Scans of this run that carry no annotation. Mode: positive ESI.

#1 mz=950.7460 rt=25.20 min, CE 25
108.981 67
277.216 303
289.721 63
291.231 999
314.156 61
347.257 140
389.801 64
539.083 64
625.482 147
641.479 148
642.489 82
643.710 69
655.489 122
761.609 61

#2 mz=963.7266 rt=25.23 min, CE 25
165.127 31
235.169 27
291.231 999
329.246 31
347.257 169
655.491 326
963.726 155

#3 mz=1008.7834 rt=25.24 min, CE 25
124.156 135
140.182 134
155.125 127
193.852 141
207.106 137
216.048 114
230.125 122
291.234 999
342.825 113
385.132 136
400.093 114
655.487 161
695.226 155
963.719 324

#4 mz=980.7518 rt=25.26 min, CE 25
106.950 146
211.953 182
247.289 164
253.766 165
274.261 163
291.229 999
456.207 166
543.921 186
625.487 330
663.664 202
696.458 185
802.828 169
933.710 408
934.726 299

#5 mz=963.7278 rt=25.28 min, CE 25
165.127 29
235.168 29
291.231 999
329.246 26
347.257 173
655.490 311
963.725 142

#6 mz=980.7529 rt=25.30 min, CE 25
120.934 153
165.128 147
173.800 147
214.910 152
242.732 151
261.925 131
291.237 999
347.262 133
491.652 131
837.811 154

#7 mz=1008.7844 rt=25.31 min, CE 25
110.143 92
143.947 89
237.003 83
291.230 999
340.381 85
347.258 154
434.301 105
481.327 81
532.244 84
603.733 105
655.488 581
963.727 800
965.499 97

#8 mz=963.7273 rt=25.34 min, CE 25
165.127 30
235.168 26
291.231 999
329.246 27
347.257 171
655.490 323
963.726 158

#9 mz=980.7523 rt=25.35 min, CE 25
120.863 160
137.102 212
148.028 198
189.917 195
291.237 999
341.164 200
357.364 188
408.816 180
432.271 174
639.773 239
641.124 181
720.050 181
733.497 200

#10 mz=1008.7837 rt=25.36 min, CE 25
246.841 59
291.231 999
312.005 66
333.714 55
347.256 175
655.490 433
681.473 59
698.701 60
708.627 63
726.971 54
864.152 63
886.065 61
890.428 54
963.720 258

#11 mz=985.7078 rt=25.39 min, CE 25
291.231 29
292.234 8
331.224 11
347.257 16
655.491 16
677.472 147
985.708 999

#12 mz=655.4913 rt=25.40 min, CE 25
165.127 76
235.169 52
291.232 788
329.247 96
347.258 560
655.492 999

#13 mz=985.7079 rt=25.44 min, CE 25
291.231 22
331.222 11
347.257 14
655.492 13
677.473 119
985.709 999

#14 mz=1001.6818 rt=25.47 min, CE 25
291.238 10
691.495 7
999.722 68
1001.680 999

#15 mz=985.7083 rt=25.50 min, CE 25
291.231 25
331.223 14
347.257 15
655.490 20
677.472 154
985.708 999

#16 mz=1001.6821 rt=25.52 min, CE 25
111.080 12
291.233 6
677.465 11
678.475 8
691.489 27
692.490 13
999.722 235
1001.680 999

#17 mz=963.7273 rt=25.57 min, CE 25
165.127 34
235.168 25
291.231 999
329.247 25
347.257 172
655.490 333
963.725 155

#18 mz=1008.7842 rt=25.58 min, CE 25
103.931 102
104.901 110
105.034 107
120.024 120
290.717 129
291.232 999
392.136 107
419.864 106
621.753 147
655.492 388
782.582 127
925.216 119
932.771 132
963.722 539

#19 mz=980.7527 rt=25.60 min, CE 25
165.127 39
291.231 999
292.234 283
305.247 801
306.250 233
347.257 122
348.261 43
361.273 86
655.491 101
656.494 66
669.506 197
670.509 150
977.742 313
978.744 429

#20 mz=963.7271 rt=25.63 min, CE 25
165.127 24
235.168 22
291.231 999
329.246 29
347.257 169
655.490 420
963.725 251

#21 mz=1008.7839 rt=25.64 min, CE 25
121.156 90
145.906 98
156.820 88
291.228 999
342.797 96
347.257 172
390.945 114
403.812 125
528.406 89
655.488 560
716.019 87
774.352 88
963.730 533

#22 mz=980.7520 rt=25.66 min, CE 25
291.231 999
292.234 358
305.247 769
306.250 304
347.257 119
348.260 52
361.273 83
655.490 73
656.495 85
669.506 146
670.509 186
671.516 46
977.739 135
978.744 517

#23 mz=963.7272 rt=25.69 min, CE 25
165.127 30
235.169 28
291.231 999
329.246 31
347.257 177
655.491 332
963.726 143

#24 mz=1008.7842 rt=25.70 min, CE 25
100.975 51
163.162 56
193.997 56
275.722 49
291.232 999
305.245 61
347.258 119
424.478 72
655.490 318
963.724 386

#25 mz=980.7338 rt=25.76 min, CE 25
291.231 999
292.234 290
305.246 446
306.250 256
347.257 150
348.259 41
361.271 40
627.497 199
655.489 120
656.495 89
669.504 82
670.508 176
935.729 236
978.744 449

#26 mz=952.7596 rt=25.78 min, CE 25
122.031 43
158.963 36
243.283 38
291.231 999
321.868 36
347.257 175
626.224 39
627.494 431
655.496 142
676.420 41
688.764 41
714.573 41
789.842 38
935.731 339

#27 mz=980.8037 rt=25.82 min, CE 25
291.231 999
292.234 175
305.246 262
306.250 133
329.250 22
347.256 156
627.496 334
655.491 170
656.492 43
669.503 53
670.508 86
671.518 21
935.731 404
978.743 289

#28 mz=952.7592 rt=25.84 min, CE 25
107.994 67
210.098 65
282.841 67
291.231 999
294.180 66
347.257 129
407.117 70
433.053 64
580.669 70
598.652 65
600.887 64
627.495 376
655.495 183
935.732 436

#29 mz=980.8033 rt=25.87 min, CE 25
291.231 999
292.234 185
305.246 266
306.249 118
347.257 179
348.263 30
361.269 34
627.496 348
655.490 149
656.500 44
669.510 37
670.507 102
935.729 336
978.743 290

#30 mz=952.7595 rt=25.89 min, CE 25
109.104 104
120.902 113
259.712 101
291.231 999
305.246 256
347.259 217
498.599 90
530.762 88
627.492 437
836.272 129
935.732 192
949.758 172
950.762 234

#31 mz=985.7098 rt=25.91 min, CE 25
129.088 6
291.230 22
292.234 9
293.233 9
331.225 11
347.256 13
380.069 9
401.378 6
454.079 6
556.139 7
655.493 13
677.472 139
938.757 13
985.707 999

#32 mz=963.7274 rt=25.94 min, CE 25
165.127 23
235.168 26
291.231 999
329.246 28
347.257 166
655.490 366
963.725 194

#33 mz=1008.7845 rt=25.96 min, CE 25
117.123 175
121.014 158
190.860 196
221.843 177
291.230 999
305.246 425
349.126 149
501.080 152
655.489 593
729.802 150
747.394 158
798.064 174
963.721 385
1006.765 202

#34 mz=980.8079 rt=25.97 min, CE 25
167.076 28
291.231 999
292.234 169
305.246 256
306.250 172
347.258 173
454.767 35
524.064 32
627.497 286
655.489 127
656.496 38
670.505 83
935.732 349
978.747 318

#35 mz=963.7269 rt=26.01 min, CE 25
165.127 24
235.168 26
291.231 999
329.246 22
347.257 163
655.490 331
963.725 170

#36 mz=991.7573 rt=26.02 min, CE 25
165.127 41
235.168 23
291.231 999
319.262 707
329.246 26
347.257 164
357.276 24
375.288 109
655.491 178
683.522 344
991.758 292

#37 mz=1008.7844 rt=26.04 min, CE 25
118.071 206
154.882 150
291.230 999
305.244 615
347.255 204
382.014 152
430.824 191
655.489 565
694.660 196
850.972 183
963.724 365
1006.768 273

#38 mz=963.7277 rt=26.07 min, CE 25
165.127 26
235.169 25
291.231 999
329.247 25
347.257 154
655.490 371
963.725 221

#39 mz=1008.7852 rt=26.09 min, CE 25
121.987 200
227.972 203
234.184 189
234.192 187
291.230 999
305.246 273
402.422 215
437.050 269
460.101 239
602.546 215
640.369 254
884.399 218

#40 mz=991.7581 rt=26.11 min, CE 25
165.127 37
235.169 23
291.231 999
319.262 733
329.246 23
347.257 158
357.274 26
375.288 119
655.490 184
683.521 345
989.705 72
991.757 278

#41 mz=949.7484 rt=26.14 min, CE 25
165.127 31
277.252 70
289.215 234
291.231 978
329.246 28
345.241 33
347.257 217
365.268 24
641.512 516
643.527 87
653.475 54
655.491 164
931.737 31
949.746 999

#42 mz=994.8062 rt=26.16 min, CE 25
291.231 999
292.234 527
319.262 599
320.265 348
347.258 137
348.260 74
375.288 85
655.488 77
656.493 125
683.519 98
684.524 272
685.525 77
949.742 87
992.760 230

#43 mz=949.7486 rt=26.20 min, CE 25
165.127 33
277.252 78
289.216 239
291.231 999
329.247 28
345.242 39
347.258 200
373.309 20
641.512 450
643.528 70
653.476 46
655.492 153
931.734 22
949.747 979

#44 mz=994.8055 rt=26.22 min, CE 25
291.231 999
292.234 516
319.262 518
320.265 330
347.257 171
348.262 84
375.290 66
641.514 107
655.486 76
656.499 106
683.525 98
684.526 232
949.743 214
992.761 251

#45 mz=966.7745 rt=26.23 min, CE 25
107.081 21
291.232 999
292.235 253
293.237 21
347.258 166
348.261 46
655.492 677
656.496 409
657.498 81
673.501 23
963.728 386
964.730 381

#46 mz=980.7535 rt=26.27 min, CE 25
113.132 112
289.213 93
291.231 999
292.237 274
304.941 93
305.251 169
347.256 234
593.405 94
628.599 91
641.512 188
656.504 137
935.696 267
949.739 159
978.711 980

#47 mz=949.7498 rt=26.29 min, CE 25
165.127 34
261.221 21
277.252 78
289.215 225
291.231 999
329.247 30
345.241 45
347.257 215
641.512 505
643.527 96
653.474 59
655.490 171
931.739 28
949.748 933

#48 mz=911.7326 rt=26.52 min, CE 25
235.167 23
263.200 198
291.231 999
292.233 20
319.227 29
347.258 189
601.517 21
603.496 338
627.451 54
629.506 25
631.527 68
655.492 124
911.730 241

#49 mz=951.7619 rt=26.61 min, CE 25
165.127 31
277.251 28
289.215 104
291.231 999
292.233 65
305.247 68
347.257 172
641.510 175
642.513 67
643.527 260
655.489 125
948.723 40
949.748 308
951.760 276

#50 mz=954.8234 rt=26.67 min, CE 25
291.231 999
292.234 229
305.246 64
347.257 192
601.516 167
627.495 132
629.511 149
643.526 195
644.530 149
655.490 68
656.495 63
909.750 255
951.760 170
952.763 154

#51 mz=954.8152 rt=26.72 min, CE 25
291.231 999
292.234 206
347.257 200
348.260 47
601.517 190
627.496 129
629.510 140
643.527 200
644.530 158
655.488 79
656.495 59
909.752 298
951.762 123
952.762 152

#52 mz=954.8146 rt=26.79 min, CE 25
291.231 999
292.234 240
347.257 173
348.259 57
601.517 155
627.495 94
629.512 107
643.527 216
644.530 158
655.490 95
656.493 67
909.750 235
951.764 170
952.761 128

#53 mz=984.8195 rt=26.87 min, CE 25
235.262 78
242.203 70
291.231 999
292.237 81
347.258 167
424.385 65
448.173 78
629.512 106
631.526 188
655.482 171
664.886 74
937.731 132
938.762 77
939.763 297

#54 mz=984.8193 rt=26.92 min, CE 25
118.914 93
145.972 90
269.731 78
291.231 999
338.843 87
347.256 141
497.450 83
579.322 74
620.482 74
631.523 275
655.486 151
682.278 82
937.733 79
939.758 317

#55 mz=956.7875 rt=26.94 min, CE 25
215.926 119
291.231 999
292.234 169
405.472 115
551.902 124
601.519 353
625.486 140
627.496 314
629.506 209
630.511 118
833.462 122
909.750 445
910.739 154
937.523 124

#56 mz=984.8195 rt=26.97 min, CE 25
246.228 104
291.232 999
297.133 105
347.258 233
433.283 109
631.527 412
655.495 158
720.766 132
909.430 111
939.761 575

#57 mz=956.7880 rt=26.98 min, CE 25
289.219 167
291.230 999
292.235 200
347.254 238
389.775 131
409.748 127
477.198 157
520.013 129
601.523 275
629.515 206
653.845 125
695.958 157
909.748 353
910.753 171

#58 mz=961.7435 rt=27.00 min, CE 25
106.860 52
291.231 20
292.234 8
293.236 6
331.223 10
347.257 14
631.527 14
653.508 77
655.490 6
677.471 49
942.773 6
959.725 10
961.743 999

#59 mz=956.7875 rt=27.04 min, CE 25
291.231 999
292.234 361
305.247 620
306.249 363
347.255 204
361.274 78
601.513 106
629.510 329
632.525 189
646.536 109
670.509 91
911.761 140
954.780 923
956.800 102

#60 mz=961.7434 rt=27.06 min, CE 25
106.860 53
106.971 8
291.231 30
292.234 14
331.225 10
347.257 16
631.525 14
633.530 6
653.507 68
655.489 6
677.471 54
942.777 6
959.722 14
961.742 999

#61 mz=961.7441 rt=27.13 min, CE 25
106.860 50
106.972 15
291.231 23
292.234 17
293.237 9
347.254 10
631.523 15
653.509 60
654.506 16
677.469 44
678.481 12
914.770 11
959.734 23
961.742 999

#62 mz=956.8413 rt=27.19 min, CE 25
291.231 999
292.234 315
305.246 185
306.250 122
347.256 202
603.531 420
627.494 148
629.509 344
631.526 144
632.527 56
645.545 67
646.546 144
911.765 633
954.781 476

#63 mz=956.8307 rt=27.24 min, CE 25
291.231 999
292.234 238
305.246 143
306.248 56
347.257 253
603.532 501
627.496 224
629.507 235
631.528 220
645.548 68
646.547 191
656.490 47
911.765 747
954.787 289

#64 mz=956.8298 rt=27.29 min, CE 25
291.231 999
292.234 208
305.245 87
306.254 46
347.256 231
348.262 40
603.533 470
627.497 298
629.505 169
631.526 192
645.554 49
646.548 159
911.766 703
954.781 201

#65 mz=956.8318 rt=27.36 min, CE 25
267.107 53
291.230 999
292.234 230
347.257 230
488.305 46
534.228 48
603.532 542
627.496 309
629.504 228
631.525 261
646.545 102
679.547 46
911.766 779
954.778 151

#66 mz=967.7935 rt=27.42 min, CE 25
165.126 24
291.231 999
319.262 58
329.246 30
347.257 170
655.490 164
659.558 395
967.793 270

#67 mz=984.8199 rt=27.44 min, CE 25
116.905 202
291.232 999
291.931 194
306.798 252
316.961 206
318.220 181
329.985 216
583.878 216

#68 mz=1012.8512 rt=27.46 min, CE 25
101.095 175
291.231 999
329.247 138
386.027 138
497.215 190
572.582 134
631.755 138
632.807 135
655.489 186
659.554 452
685.111 135
722.991 135
967.794 564
980.012 140

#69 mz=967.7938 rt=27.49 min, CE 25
165.126 23
235.168 24
291.231 999
319.261 30
329.246 26
347.257 164
655.490 160
659.558 372
967.792 245

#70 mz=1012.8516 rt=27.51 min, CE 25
113.978 117
123.855 133
149.023 169
264.901 122
291.231 999
366.014 115
540.858 131
559.971 132
606.656 131
659.561 277
714.661 116
779.879 130
877.851 150
967.798 382

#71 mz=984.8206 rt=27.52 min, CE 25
114.981 310
148.117 235
154.994 248
196.110 252
233.255 283
251.981 277
291.232 999
328.921 270
397.162 228
479.511 274

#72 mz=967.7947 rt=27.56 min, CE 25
235.169 25
291.231 999
319.263 20
329.246 26
347.257 178
655.490 166
659.558 402
967.794 270

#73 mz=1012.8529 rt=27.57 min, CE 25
101.095 317
224.826 236
231.100 229
291.231 999
292.239 308
334.312 251
393.220 246
407.280 235
461.391 231
568.820 230
659.558 296
863.333 253
868.806 215
967.795 384

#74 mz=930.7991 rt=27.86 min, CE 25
291.231 895
306.053 262
321.391 293
333.072 999
334.078 510
601.517 674
620.574 324
629.555 319
630.562 300
631.562 782
910.227 482
911.249 334
928.416 304
928.793 646

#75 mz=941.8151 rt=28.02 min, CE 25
265.252 29
291.231 999
292.234 65
329.244 28
347.257 211
554.781 23
627.492 30
629.510 418
631.509 68
633.578 605
657.545 60
659.558 330
939.776 41
941.814 308

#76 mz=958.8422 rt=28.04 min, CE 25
127.136 378
291.232 999
303.133 346
327.111 389
351.196 369
462.307 379
497.509 328
580.714 373
670.494 367
677.937 461
814.073 351

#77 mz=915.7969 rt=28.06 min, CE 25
109.100 37
265.252 31
291.230 999
292.233 80
347.256 218
605.548 314
606.550 113
607.562 388
629.512 185
630.512 85
631.525 644
632.531 88
913.782 107
915.795 238

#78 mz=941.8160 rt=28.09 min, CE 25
109.101 25
265.253 41
291.230 999
292.233 78
329.245 32
347.256 226
369.333 34
629.511 385
631.512 53
633.578 645
657.554 24
659.558 360
939.774 34
941.814 354

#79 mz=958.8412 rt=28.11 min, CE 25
114.856 870
125.004 952
434.733 884
452.788 941
464.382 999
490.200 937
544.217 874
564.310 972
676.207 878
745.950 981

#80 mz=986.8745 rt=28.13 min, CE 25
114.935 465
121.028 643
213.876 442
284.816 508
348.792 461
389.257 493
409.107 615
475.523 452
573.617 533
601.725 572
732.051 733
779.002 570
822.373 478
985.253 999

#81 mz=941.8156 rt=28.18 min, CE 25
120.002 42
291.231 999
292.234 111
311.065 37
347.258 190
497.916 39
574.776 43
603.827 39
629.512 312
631.519 112
633.579 491
659.561 264
707.435 42
941.814 241

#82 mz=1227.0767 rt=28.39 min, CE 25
108.907 577
145.874 555
176.793 501
300.716 679
317.864 671
605.376 645
622.952 586
724.268 588
730.135 581
811.176 533
1068.775 589
1116.803 536
1126.059 648
1129.899 999

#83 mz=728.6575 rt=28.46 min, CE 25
104.930 847
110.049 817
166.852 922
174.227 822
179.987 918
260.154 805
292.964 912
366.108 829
581.205 999
599.179 902
636.930 797

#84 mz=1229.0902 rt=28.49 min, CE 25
109.100 811
123.117 682
168.915 506
262.155 488
370.414 474
374.254 511
549.725 577
619.546 455
654.271 458
733.888 490
897.646 521
960.225 444
1129.865 999
1176.215 507

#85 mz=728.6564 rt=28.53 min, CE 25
104.923 816
282.928 999
324.678 980
343.816 803
388.722 947

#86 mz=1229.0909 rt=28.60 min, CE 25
149.087 749
200.830 754
230.932 693
269.037 816
337.268 767
371.273 726
428.742 770
810.130 999
1080.672 876

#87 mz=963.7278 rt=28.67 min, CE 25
104.110 44
169.951 45
181.947 50
194.089 49
205.254 52
227.772 46
291.231 999
300.828 40
308.733 49
347.258 149
353.375 49
655.493 392
898.485 54
963.716 223

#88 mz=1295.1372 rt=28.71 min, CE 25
109.100 499
121.100 819
133.031 468
135.116 683
148.140 592
149.131 810
371.710 493
462.564 492
585.126 531
836.943 496
1129.897 999
1132.259 553
1149.575 539
1251.185 476

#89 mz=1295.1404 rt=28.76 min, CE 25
107.085 553
109.100 553
121.100 523
128.844 504
135.116 619
149.133 895
163.149 676
200.065 462
224.176 528
485.736 457
489.711 467
962.856 526
1129.907 999
1243.560 500

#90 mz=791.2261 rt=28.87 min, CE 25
121.028 755
145.010 54
172.966 53
213.053 554
306.941 54
393.847 57
405.327 52
504.325 50
543.613 47
682.718 62
697.179 150
731.155 58
789.208 378
791.224 999

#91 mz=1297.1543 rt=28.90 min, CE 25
135.017 714
239.094 898
350.671 715
399.751 740
411.725 766
423.504 751
475.761 808
611.246 688
647.267 766
775.736 851
796.221 700
817.247 672
1129.901 999
1258.473 855

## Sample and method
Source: Hevea pauciflora
MS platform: Thermo LTQ XL
Material: latex
Method: positive mode, reversed phase C18
Sample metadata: chromatography: Reversed phase; CERI L-column3 C18 Metal-Free column (100 x 2mm, 2µm); sample source: Latex
Data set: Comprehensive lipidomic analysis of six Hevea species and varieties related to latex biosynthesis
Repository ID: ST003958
